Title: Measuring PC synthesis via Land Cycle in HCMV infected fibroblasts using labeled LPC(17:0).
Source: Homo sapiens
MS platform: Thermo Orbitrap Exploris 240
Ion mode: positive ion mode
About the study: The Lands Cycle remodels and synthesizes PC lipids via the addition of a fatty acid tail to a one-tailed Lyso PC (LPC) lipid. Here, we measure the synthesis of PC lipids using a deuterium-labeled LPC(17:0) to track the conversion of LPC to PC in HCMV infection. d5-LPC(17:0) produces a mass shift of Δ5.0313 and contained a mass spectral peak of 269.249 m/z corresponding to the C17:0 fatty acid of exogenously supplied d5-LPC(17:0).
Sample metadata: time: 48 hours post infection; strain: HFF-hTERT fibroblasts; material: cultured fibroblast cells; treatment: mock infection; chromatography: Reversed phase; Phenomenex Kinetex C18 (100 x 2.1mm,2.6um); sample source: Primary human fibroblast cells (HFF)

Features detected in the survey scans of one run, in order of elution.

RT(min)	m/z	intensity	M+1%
4.36	309.2060	5.6e4	-
4.37	325.1587	5.3e4	-
4.38	520.3402	1.0e5	-
4.38	830.7305	7.2e4	-
4.39	508.3398	4.8e5	30
4.39	316.1777	3.0e5	16
4.39	311.1794	2.1e5	-
4.39	554.2881	1.9e5	-
4.39	531.2910	9.8e4	-
4.39	596.3351	8.6e4	-
4.39	390.1702	7.0e4	-
4.39	490.2928	6.3e4	-
4.39	296.2948	6.2e4	-
4.39	299.2581	5.9e4	-
4.40	1083.7744	7.3e4	71
4.41	569.3086	5.9e4	-
4.44	552.2698	1.1e5	-
4.44	574.2518	7.5e4	-
4.44	337.1564	6.4e4	-
4.45	556.4420	1.2e5	-
4.46	808.2161	1.4e5	91
4.46	576.2697	6.0e4	-
4.47	555.2913	6.1e4	-
4.48	1365.3383	1.7e5	-
4.48	502.3527	1.5e5	-
4.48	1598.3972	1.1e5	112
4.48	600.4681	1.0e5	-
4.48	528.3088	9.6e4	45
4.48	580.3611	7.5e4	-
4.48	446.4204	6.8e4	-
4.48	549.4158	6.6e4	56
4.48	542.3452	6.1e4	-
4.49	512.4158	1.1e5	-
4.49	468.3895	9.3e4	28
4.49	416.2950	8.7e4	-
4.50	594.3769	9.5e4	-
4.50	536.3349	7.7e4	35
4.51	402.3943	1.6e5	-
4.51	346.3316	1.0e5	-
4.51	1600.4044	6.3e4	48
4.51	570.3555	5.5e4	-
4.52	424.3634	7.2e4	-
4.52	384.3838	5.6e4	-
4.52	706.4526	5.4e4	-
4.53	325.2350	1.6e5	22
4.53	285.2424	1.4e5	-
4.53	503.3561	6.0e4	-
4.53	454.2929	5.2e4	-
4.55	363.3105	5.2e4	-
4.56	828.2502	4.9e5	44
4.56	497.3434	4.4e5	-
4.56	1367.2853	3.9e5	82
4.56	833.2052	2.2e5	-
4.56	649.4273	9.5e4	-
4.56	431.3843	9.4e4	-
4.56	520.3631	6.1e4	-
4.57	578.4371	7.3e4	-
4.57	598.3506	6.0e4	35
4.58	1366.3419	5.6e4	-
4.59	609.3962	9.4e4	-
4.59	830.2568	6.3e4	-
4.59	269.1384	5.8e4	-
4.60	343.2116	1.3e5	-
4.60	546.3557	1.2e5	36
4.60	336.3261	1.1e5	-
4.60	501.3712	9.2e4	-
4.60	365.1935	8.5e4	-
4.60	319.2843	8.3e4	-
4.60	556.3038	8.3e4	39
4.60	444.3320	8.2e4	-
4.60	498.3461	7.8e4	-
4.61	524.3348	2.5e5	31
4.61	504.3088	1.1e5	40
4.61	834.2085	1.1e5	-
4.62	1556.3778	1.8e5	40
4.62	321.2401	7.7e4	-
4.64	608.3926	2.4e5	-
4.64	648.4237	2.3e5	-
4.64	904.2368	9.6e4	129
4.65	905.2407	9.1e4	-
4.65	308.2949	6.0e4	-
4.65	702.5367	5.3e4	-
4.66	241.0682	1.7e5	-
4.67	1554.3718	3.7e5	86
4.67	358.3680	3.0e5	-
4.67	339.2894	1.0e5	32
4.67	574.3502	9.3e4	-
4.67	606.3769	6.7e4	48
4.67	658.5102	6.2e4	-
4.67	213.0369	5.3e4	-
4.68	480.3086	2.7e5	30
4.68	527.3868	2.1e5	31
4.68	620.3924	1.2e5	-
4.68	601.3351	1.1e5	-
4.68	414.3579	1.1e5	-
4.68	251.0468	9.7e4	-
4.68	584.3277	7.3e4	-
4.68	607.4579	7.1e4	-
4.68	652.4185	6.2e4	-
4.69	524.2726	8.9e4	26
4.69	530.3238	5.1e4	-
4.70	882.2239	9.9e4	105
4.70	614.4839	7.4e4	-
4.70	645.2990	5.1e4	36
4.71	1020.2918	2.9e5	55
4.71	583.3244	2.3e5	-
4.71	623.3169	1.6e5	30
4.71	303.2319	1.3e5	-
4.71	1025.2473	1.2e5	53
4.71	341.3050	9.6e4	32
4.71	359.3714	8.1e4	-
4.71	333.3000	6.0e4	-
4.72	532.3036	1.0e5	-
4.72	1559.3260	7.9e4	111
4.72	275.2580	6.6e4	-
4.73	607.9595	7.1e4	-
4.73	1000.2578	6.5e4	117
4.74	518.3226	9.9e4	-
4.75	530.2858	9.6e4	-
4.76	550.3505	3.1e5	33
4.76	430.3892	1.8e5	30
4.76	355.0700	1.7e5	-
4.76	570.4576	9.9e4	41
4.77	508.3036	1.6e5	-
4.77	312.3625	1.3e5	-
4.77	526.4314	1.2e5	-
4.77	1213.3373	9.8e4	42
4.78	542.4261	6.2e4	-
4.79	367.2843	9.6e4	-
4.79	223.0637	6.0e4	-
4.80	325.1587	6.3e4	-
4.80	667.4720	5.3e4	-
4.81	1746.4144	8.2e4	102
4.81	654.4347	7.2e4	-
4.82	634.4080	1.5e5	43
4.82	1212.3338	1.1e5	-
4.82	978.7467	1.1e5	24
4.82	666.4342	9.8e4	-
4.82	636.4790	8.4e4	68
4.82	409.3790	6.5e4	-
4.82	710.4604	6.3e4	45
4.83	636.4239	1.9e5	46
4.83	355.2823	1.8e5	-
4.83	400.3786	1.1e5	-
4.83	350.3265	5.3e4	-
4.85	540.3061	6.1e4	-
4.85	661.4921	5.4e4	-
4.86	662.4394	3.3e5	41
4.86	613.4238	8.2e4	35
4.86	312.2898	7.7e4	-
4.86	667.4374	5.4e4	-
4.87	698.4605	2.1e5	35
4.87	350.2778	1.1e5	20
4.87	438.2979	8.7e4	-
4.87	438.3789	8.3e4	-
4.88	490.2906	1.1e5	29
4.88	328.2959	1.0e5	-
4.88	512.3619	7.4e4	-
4.88	638.4030	6.3e4	39
4.89	665.4997	7.3e4	87
4.90	537.3687	4.0e5	32
4.90	678.4345	7.2e4	-
4.90	339.2507	6.2e4	-
4.91	517.3928	4.1e5	15
4.91	514.3805	3.4e5	-
4.91	280.2635	2.0e5	-
4.91	468.3086	2.0e5	-
4.91	716.5518	8.5e4	41
4.91	627.4392	8.1e4	-
4.91	548.3710	6.8e4	-
4.91	760.5795	6.3e4	-
4.92	473.3397	8.8e4	-
4.92	420.3321	7.5e4	-
4.92	546.3192	5.7e4	54
4.92	605.3563	5.6e4	-
4.92	1404.3775	5.4e4	105
4.93	660.4237	6.3e4	32
4.94	283.2631	1.3e5	-
4.94	482.3608	9.6e4	25
4.94	480.3448	6.5e4	27
4.94	469.3120	5.7e4	-
4.95	344.3160	1.5e5	21
4.95	263.2369	1.2e5	-
4.95	672.5254	1.2e5	40
4.95	482.4052	9.4e4	-
4.95	694.5202	6.6e4	-
4.95	531.4079	5.4e4	-
4.95	556.3975	5.2e4	-
4.98	724.4759	1.7e5	46
4.98	372.3473	5.8e4	-
4.99	628.4993	1.4e5	38
4.99	870.2972	1.0e5	54
4.99	306.2509	9.7e4	-
4.99	427.3031	9.2e4	-
4.99	287.2369	8.1e4	30
4.99	308.2561	6.0e4	-
5.00	259.2419	2.0e5	23
5.01	584.4728	1.7e5	-
5.01	381.2978	1.7e5	-
5.01	464.3134	8.9e4	-
